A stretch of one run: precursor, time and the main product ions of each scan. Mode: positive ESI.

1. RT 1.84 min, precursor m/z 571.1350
strong (>30%): 263.0231 371.0453 389.0554 409.0818
medium (5-30%): 222.9491 227.0492 243.0620 245.0140 287.0235 323.0241 341.0339 358.0093 369.0952 390.9739 510.6027 525.7835 539.0201 556.4359

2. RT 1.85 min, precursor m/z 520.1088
strong (>30%): 278.0081 338.0289 349.1068
medium (5-30%): 169.9658 192.0462 259.9975 267.0732 268.0810 282.0789 290.0089 358.0550 363.1040
weak (<5%): 85.0289 215.9712 271.9971 296.0181 383.0862 520.1103

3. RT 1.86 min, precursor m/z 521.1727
strong (>30%): 339.0361 349.1071 364.1120
medium (5-30%): 202.0602 260.9999 268.0805 278.0085 279.0109 283.0849 338.0297 339.0811 350.1084 359.0478 383.0867
weak (<5%): 83.1023 85.0286 192.0455 341.0386

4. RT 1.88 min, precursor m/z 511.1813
strong (>30%): 511.1810
medium (5-30%): 321.1155 349.0615 349.1274
weak (<5%): 85.0285 195.8557 205.0686 227.0013 283.0212 309.0769 329.1052 344.3768 375.1071

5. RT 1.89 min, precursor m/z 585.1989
strong (>30%): 395.1316 585.1978
medium (5-30%): 403.1178
weak (<5%): 61.0710 189.1335 191.7814 248.0511 335.7914 411.0901 421.1225

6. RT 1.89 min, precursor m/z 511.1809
strong (>30%): 511.1812
medium (5-30%): 321.1168 349.0600 349.1282
weak (<5%): 77.0772 115.1287 205.0681 260.0848 294.1403

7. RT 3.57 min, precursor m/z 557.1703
strong (>30%): 378.1067
medium (5-30%): 137.0598 197.0806 208.0488 297.0803 318.0862 342.1414
weak (<5%): 138.0631 175.0749 187.0753 189.0906 190.0939 295.0489 312.1307 324.1304 337.0589 341.1375 348.1509

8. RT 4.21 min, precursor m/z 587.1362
strong (>30%): 441.0791 587.1414
medium (5-30%): 155.0283 309.0367 455.0944

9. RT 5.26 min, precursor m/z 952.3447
strong (>30%): 279.0650
medium (5-30%): 69.0341 129.0549 189.0756 281.0816 297.0760 307.0598 325.0699 441.1166
weak (<5%): 83.0497 85.0289 111.0444 127.0390 171.0646 253.0855 469.1133 499.1203 657.1864

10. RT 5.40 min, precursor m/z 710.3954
strong (>30%): 267.1588 459.2735 477.2846
medium (5-30%): 81.0338 193.1221 211.1325 285.1692 349.2171 367.2275 385.2367 433.2576 441.2640
weak (<5%): 83.0860 111.0808 175.1117 249.1486 273.1483 403.2469

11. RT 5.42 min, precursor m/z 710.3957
strong (>30%): 267.1588 459.2739 477.2841
medium (5-30%): 193.1222 211.1326 285.1693 367.2267 385.2365 433.2585 441.2632
weak (<5%): 81.0340 83.0861 95.0495 111.0806 175.1117 249.1484 349.2150 403.2474

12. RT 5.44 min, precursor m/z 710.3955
strong (>30%): 267.1588 459.2738 477.2844
medium (5-30%): 81.0340 193.1222 211.1326 285.1696 367.2269 385.2366 433.2586
weak (<5%): 83.0862 157.1011 175.1117 184.0737 249.1489 349.2158 403.2475 441.2630

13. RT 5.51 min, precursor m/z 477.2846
strong (>30%): 193.1223 267.1588 367.2265 385.2370 459.2738
medium (5-30%): 81.0341 97.1016 107.0858 125.0962 147.1168 189.1120 227.1273 233.1534 273.1486 349.2156 357.2419 403.2477 433.2585

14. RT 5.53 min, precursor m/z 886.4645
strong (>30%): 267.1589 459.2739 477.2845
medium (5-30%): 193.1223 211.1326 285.1698 367.2268 385.2363 433.2588 441.2646
weak (<5%): 81.0341 111.0807 249.1474 273.1493 349.2151 403.2476 519.2928 573.3044

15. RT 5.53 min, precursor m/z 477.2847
strong (>30%): 367.2266 385.2368 403.2469 459.2737
medium (5-30%): 81.0341 83.0860 95.0496 107.0858 125.0961 147.1169 189.1122 193.1222 227.1271 233.1540 267.1590 273.1483 349.2164 357.2417

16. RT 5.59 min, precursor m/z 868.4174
strong (>30%): 211.1328 285.1707 299.1494 509.2743
medium (5-30%): 118.9467 166.9563 186.1667 193.1225 225.1114 260.7234 267.1585 281.1395 335.9630 491.2651 618.2947 702.4827 845.2457

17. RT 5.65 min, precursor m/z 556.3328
strong (>30%): 193.1223 267.1590 285.1693
medium (5-30%): 175.1116 211.1333 309.1696
weak (<5%): 81.0341 83.0862 95.0495 111.0809 143.0840 197.1324 235.1336 301.1427 363.1813 375.1831 410.5044 478.8298

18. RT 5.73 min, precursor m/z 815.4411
strong (>30%): 815.4406
medium (5-30%): 226.0047 256.9909 569.2898 746.3820

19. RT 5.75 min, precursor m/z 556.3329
strong (>30%): 193.1223 267.1588 285.1694
medium (5-30%): 81.0342 111.0806 175.1117 211.1329 309.1688
weak (<5%): 83.0862 95.0496 157.1010 235.1326 259.1313 273.1479 363.1802 375.1810 393.1888 429.2126

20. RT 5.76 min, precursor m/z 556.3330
strong (>30%): 193.1222 267.1592 285.1697
medium (5-30%): 81.0343 309.1691 447.2178
weak (<5%): 83.0860 99.8565 105.0323

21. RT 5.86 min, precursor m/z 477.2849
strong (>30%): 367.2261 385.2366 459.2730 477.2910
medium (5-30%): 81.0704 97.1017 125.0964 147.1167 153.0914 189.1119 193.1222 233.1527 267.1583 273.1492 339.2320 349.2169 357.2419 403.2477

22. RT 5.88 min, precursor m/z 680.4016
strong (>30%): 184.0733 455.3154
medium (5-30%): 315.1942 383.2578 437.3033
weak (<5%): 67.9708 68.9464 135.1169 161.1320 180.1011 242.8582 267.1577 276.1904 276.8890 278.1289 525.5496

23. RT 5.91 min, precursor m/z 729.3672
strong (>30%): 729.3653
medium (5-30%): 469.2050 501.2302
weak (<5%): 91.9948 193.1232 283.0620 283.1505 290.9639 508.0953 567.3132 588.4963 639.3008 654.4357

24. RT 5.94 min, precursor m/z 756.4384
strong (>30%): 184.0733 267.1584 385.2371 459.2739 477.2844
medium (5-30%): 193.1220 349.2175 367.2253 377.2498 403.2475 441.2649 491.2999 509.3068 634.2993
weak (<5%): 219.1366 226.1956 578.8279 609.9761

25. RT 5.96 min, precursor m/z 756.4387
strong (>30%): 184.0731 267.1583 459.2737 477.2843
medium (5-30%): 191.1077 307.8409 367.2272 385.2376 403.2458 441.2647 608.8361 650.1086 674.0572
weak (<5%): 58.9198 148.1728 231.8298 253.3200

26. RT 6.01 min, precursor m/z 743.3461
strong (>30%): 693.3044 743.3428
medium (5-30%): 294.0665 451.1913 483.1825 501.2350
weak (<5%): 72.9110 78.0892 82.8865 83.9545 114.9942 299.9681 485.8754

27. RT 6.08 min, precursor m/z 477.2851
strong (>30%): 367.2262 385.2370 459.2738 477.2877
medium (5-30%): 81.0340 107.0859 125.0962 147.1169 189.1123 193.1223 215.1424 227.1270 233.1530 267.1588 273.1478 339.2329 349.2149 403.2489

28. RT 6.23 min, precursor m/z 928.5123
strong (>30%): 267.1588 459.2737 477.2843
medium (5-30%): 193.1221 211.1325 285.1695 367.2276 385.2361 433.2585
weak (<5%): 81.0342 83.0865 249.1484 273.1464 287.3104 299.1638 349.2129 410.3818 441.2625

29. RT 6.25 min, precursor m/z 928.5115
strong (>30%): 267.1589 459.2730 477.2846
medium (5-30%): 193.1226 211.1323 285.1700 367.2267 385.2403 433.2576
weak (<5%): 81.0339 83.0860 157.1015 249.1485 273.1479 349.2143 441.2629 747.5682 747.6861

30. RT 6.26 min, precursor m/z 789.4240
strong (>30%): 789.4229
medium (5-30%): 233.1910 313.2721 487.2157 532.2851 543.2771 543.9055 544.7905 545.7201 674.0356 770.0227
weak (<5%): 56.9107 266.9622 429.2142

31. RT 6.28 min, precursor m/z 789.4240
strong (>30%): 789.4243
medium (5-30%): 82.9293 282.2960 313.2729 314.2817 487.2158 543.2740

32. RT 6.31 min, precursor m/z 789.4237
strong (>30%): 789.4243
medium (5-30%): 313.2722 487.2158 543.2773
weak (<5%): 215.1784 233.1904 323.0742 365.1420

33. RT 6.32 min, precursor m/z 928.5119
strong (>30%): 267.1590 459.2739 477.2847
medium (5-30%): 193.1220 211.1329 285.1694 367.2263 385.2361 433.2578 441.2604
weak (<5%): 81.0342 83.0857 175.1111 273.1472 349.2163 403.2486 519.2913 747.6638

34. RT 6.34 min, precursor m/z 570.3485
strong (>30%): 193.1222 267.1588 285.1696
medium (5-30%): 81.0343 175.1122 309.1692
weak (<5%): 64.0909 83.0861 95.0498 98.0079 111.0808 173.9567 211.1329 235.1328 277.1329 277.2139 375.1811 429.2121

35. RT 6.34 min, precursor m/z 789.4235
strong (>30%): 789.4243
medium (5-30%): 307.2262 313.2731 487.2132 543.2784
weak (<5%): 65.9679 82.9318 133.1011 215.1776 243.2263 309.0138 470.9183 549.3441 746.3834

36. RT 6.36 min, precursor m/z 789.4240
strong (>30%): 789.4241
medium (5-30%): 233.1896 313.2738 487.2133 543.2789
weak (<5%): 79.9562 320.0644 320.1071 733.2469

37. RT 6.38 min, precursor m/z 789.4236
strong (>30%): 789.4231
medium (5-30%): 103.0132 215.1778 233.1891 307.2293 313.2723 487.2175 543.2769 545.9840 564.7167

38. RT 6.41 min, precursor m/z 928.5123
strong (>30%): 267.1589 459.2739 477.2846
medium (5-30%): 193.1219 211.1330 285.1696 349.2146 367.2259 385.2380 433.2576 441.2628
weak (<5%): 81.0339 83.0859 175.1113 459.3390 501.2837 519.2970 746.4182

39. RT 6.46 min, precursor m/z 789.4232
strong (>30%): 789.4229
medium (5-30%): 233.1896 313.2733 487.2149 543.2794
weak (<5%): 70.0194 82.9186 215.1789 218.7702 234.8764 307.2276 440.8952 497.3062 574.4802 715.3537 746.3037

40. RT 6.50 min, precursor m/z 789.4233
strong (>30%): 789.4227
medium (5-30%): 307.2283 313.2747 487.2135 543.2772 715.3508
weak (<5%): 103.0459 112.0899 121.1018 126.1335 164.9107 233.1899 239.2369 290.1895 352.6808 503.7057 548.6732

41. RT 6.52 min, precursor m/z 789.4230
strong (>30%): 789.4231
medium (5-30%): 215.1797 233.1903 307.2263 313.2726 487.2138 543.2779 715.3478
weak (<5%): 66.9775 90.9835 355.0897 516.3004 545.4597

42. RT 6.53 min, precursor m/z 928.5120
strong (>30%): 267.1589 459.2735 477.2841
medium (5-30%): 193.1224 211.1326 285.1693 367.2249 385.2387 433.2580 441.2627
weak (<5%): 81.0342 83.0863 175.1109 184.0741 273.1481 403.2484 415.2473 585.2874

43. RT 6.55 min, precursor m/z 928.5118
strong (>30%): 267.1587 459.2739 477.2861
medium (5-30%): 82.0571 184.0737 193.1221 211.1328 240.9400 285.1690 367.2277 378.2591 385.2390 419.7120 433.2593

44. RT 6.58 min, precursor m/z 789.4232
strong (>30%): 789.4233
medium (5-30%): 215.1785 233.1900 307.2276 313.2738 325.1975 487.2138 715.3489
weak (<5%): 59.0781 59.9478 76.9604 96.9926 203.0346 251.0070 469.2015 543.2811 553.7198

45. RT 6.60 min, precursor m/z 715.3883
strong (>30%): 715.3871
medium (5-30%): 227.8561 298.1013 330.1988 383.3031 396.9649 413.1804 594.8725
weak (<5%): 55.0279 66.8900 78.0485 82.9167

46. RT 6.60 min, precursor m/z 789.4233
strong (>30%): 789.4221
medium (5-30%): 215.1791 233.1897 313.2740 487.2149 715.3542
weak (<5%): 55.9482 178.1449 184.0723 234.0636 307.2266 325.1958 543.2751 556.3193

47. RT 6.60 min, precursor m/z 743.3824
strong (>30%): 743.3818
medium (5-30%): 469.2009 669.3090
weak (<5%): 58.9639 133.1066 199.0995 211.8116 228.0448 262.1953 297.1671 362.9811 418.9606 472.1166 515.2492 539.0824 675.0475 718.0859 724.3513

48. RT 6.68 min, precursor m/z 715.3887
strong (>30%): 715.3888
medium (5-30%): 66.0236 413.1762 543.2776 634.8021
weak (<5%): 119.0226 594.4184

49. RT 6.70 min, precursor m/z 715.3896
strong (>30%): 715.3862
medium (5-30%): 413.1786 543.2728 641.3157
weak (<5%): 79.0064 83.0637 135.8460 188.9732 325.1990 390.3632 600.6826 625.3220

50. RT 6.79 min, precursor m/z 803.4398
strong (>30%): 803.4393
medium (5-30%): 501.2312 543.2800
weak (<5%): 66.8882 166.1249 770.3481

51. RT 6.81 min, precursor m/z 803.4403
strong (>30%): 803.4392
medium (5-30%): 501.2317 543.2788
weak (<5%): 75.9965 144.8820 171.1279 188.8633 191.8576 250.9557 503.7123

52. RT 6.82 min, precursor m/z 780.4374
strong (>30%): 267.1589 299.1483 491.2633
medium (5-30%): 83.0864 129.0511 184.0733 186.9336 193.1217 219.1382 225.1123 281.1371 445.2602 465.0617 473.2531 708.2041 776.7019

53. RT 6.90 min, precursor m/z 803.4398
strong (>30%): 803.4391
medium (5-30%): 501.2319 543.2770
weak (<5%): 59.9814 68.0611 359.9817 655.6022 669.1527

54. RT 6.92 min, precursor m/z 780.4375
strong (>30%): 267.1589 299.1488 491.2637
medium (5-30%): 184.0732 189.1118 193.1226 219.1374 225.1112 281.1378 445.2588 463.2711 473.2545
weak (<5%): 179.1057 189.0913 207.1007 227.1289 285.1694 399.2167

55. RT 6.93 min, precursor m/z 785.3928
strong (>30%): 184.0733 693.3077 785.3954
medium (5-30%): 79.1099 185.0764 248.1206 346.1546 451.1942 483.1807 543.2758 711.3244 737.7943 747.5790 747.7219

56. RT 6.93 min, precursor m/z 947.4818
strong (>30%): 947.4798
medium (5-30%): 631.2578 719.3474
weak (<5%): 161.0474 171.9822 345.1103 508.4326 508.5258 560.4022 670.5115 746.3188 783.8725 785.4328

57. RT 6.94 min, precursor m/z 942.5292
strong (>30%): 267.1588 459.2736 477.2846
medium (5-30%): 193.1229 211.1327 285.1690 367.2278 385.2366 433.2588 441.2651
weak (<5%): 349.2205 386.2614 403.2510 412.7196 491.3014 531.5735 713.1140 821.2093

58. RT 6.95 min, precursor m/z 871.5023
strong (>30%): 871.5003
medium (5-30%): 533.2485 543.2770 569.2954 593.2686
weak (<5%): 82.9234 308.9502 322.2164 673.3248 810.3792

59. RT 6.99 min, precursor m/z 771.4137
strong (>30%): 771.4133
medium (5-30%): 184.0732 469.2038 543.2792 697.3383
weak (<5%): 103.1336 193.1221 267.1588 297.1298 313.2739 314.2722 325.1995

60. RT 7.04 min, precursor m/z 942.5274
strong (>30%): 267.1588 459.2740 477.2847
medium (5-30%): 193.1224 211.1322 285.1702 367.2256 385.2366 433.2581 441.2625
weak (<5%): 83.0867 95.0496 259.7698 358.8069

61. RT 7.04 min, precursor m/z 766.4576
strong (>30%): 184.0733 267.1591 459.2737 477.2853
medium (5-30%): 81.0341 193.1226 211.1331 285.1694 367.2257 385.2375 403.2467 433.2585
weak (<5%): 85.0586 175.1120 309.0333 349.2153 441.2653 621.0896

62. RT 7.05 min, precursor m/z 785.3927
strong (>30%): 184.0734 693.3077 785.3931
medium (5-30%): 185.0773 309.3007 325.1983 349.9652 451.1924 483.1855 543.2803 711.3223

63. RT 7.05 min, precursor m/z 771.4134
strong (>30%): 771.4130
medium (5-30%): 184.0736 469.2019 543.2783
weak (<5%): 118.0834 295.1046 598.3832

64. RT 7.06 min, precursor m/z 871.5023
strong (>30%): 871.5018
medium (5-30%): 543.2726 569.2929 593.2760
weak (<5%): 129.1222 166.1737 169.1325 202.8698 290.1260 308.9828 533.2590 590.0987 732.8139 732.9690

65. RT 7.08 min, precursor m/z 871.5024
strong (>30%): 871.5002
medium (5-30%): 126.0781 543.2766 569.2927 592.2720 593.2771 601.8444 712.3818 729.3832
weak (<5%): 112.1380 439.7182

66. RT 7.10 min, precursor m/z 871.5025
strong (>30%): 871.4990
medium (5-30%): 114.1519 275.8024 330.8673 533.2527 543.2797 569.2906 592.2664 593.2766
weak (<5%): 66.0849 396.4804

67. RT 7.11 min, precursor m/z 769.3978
strong (>30%): 769.3964
medium (5-30%): 467.1841 543.2779
weak (<5%): 249.1063 267.1592 285.7571 749.2160

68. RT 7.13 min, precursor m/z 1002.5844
strong (>30%): 267.1589 459.2739 477.2841
medium (5-30%): 219.1374 259.1538 293.1745 367.2281 385.2363 403.2459 433.2559 451.2684 477.3531 495.2930
weak (<5%): 349.2148 441.2635 501.2888 567.2957 747.5302

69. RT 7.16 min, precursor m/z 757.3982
strong (>30%): 184.0732 757.3986
medium (5-30%): 185.0768
weak (<5%): 124.9999 335.6782 397.9337 450.9139 455.1898 543.2805 585.4528 665.3146 683.3229

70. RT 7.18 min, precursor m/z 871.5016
strong (>30%): 871.4977
medium (5-30%): 533.2555 543.2763 569.2947 592.2709 593.2756 797.4229
weak (<5%): 177.0073 595.0266

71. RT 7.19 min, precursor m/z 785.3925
strong (>30%): 184.0733 693.3091 785.3906
medium (5-30%): 185.0763 451.1935 483.1816 543.2795 711.3162
weak (<5%): 67.0546 79.0768 82.8834 131.9544 212.7796 489.5143

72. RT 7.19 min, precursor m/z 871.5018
strong (>30%): 871.5007
medium (5-30%): 533.2535 543.2776 569.2945 592.2661 593.2733
weak (<5%): 127.8963 194.8958 286.2775 560.9471 747.7748 797.4339

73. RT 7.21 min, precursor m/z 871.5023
strong (>30%): 593.2761 871.4978
medium (5-30%): 533.2563 543.2748 569.2979 592.2637 650.3630
weak (<5%): 70.0762 140.1506 224.1915 306.9043 330.9663 343.7643 359.7955 515.3394 726.1062

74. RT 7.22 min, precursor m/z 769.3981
strong (>30%): 769.3975
medium (5-30%): 467.1882 543.2778
weak (<5%): 79.8773 86.0608 220.8761 249.1087 297.3495 324.9160 388.8680 595.9340

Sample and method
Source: Amelanchier arborea
Instrument: Orbitrap Fusion
Run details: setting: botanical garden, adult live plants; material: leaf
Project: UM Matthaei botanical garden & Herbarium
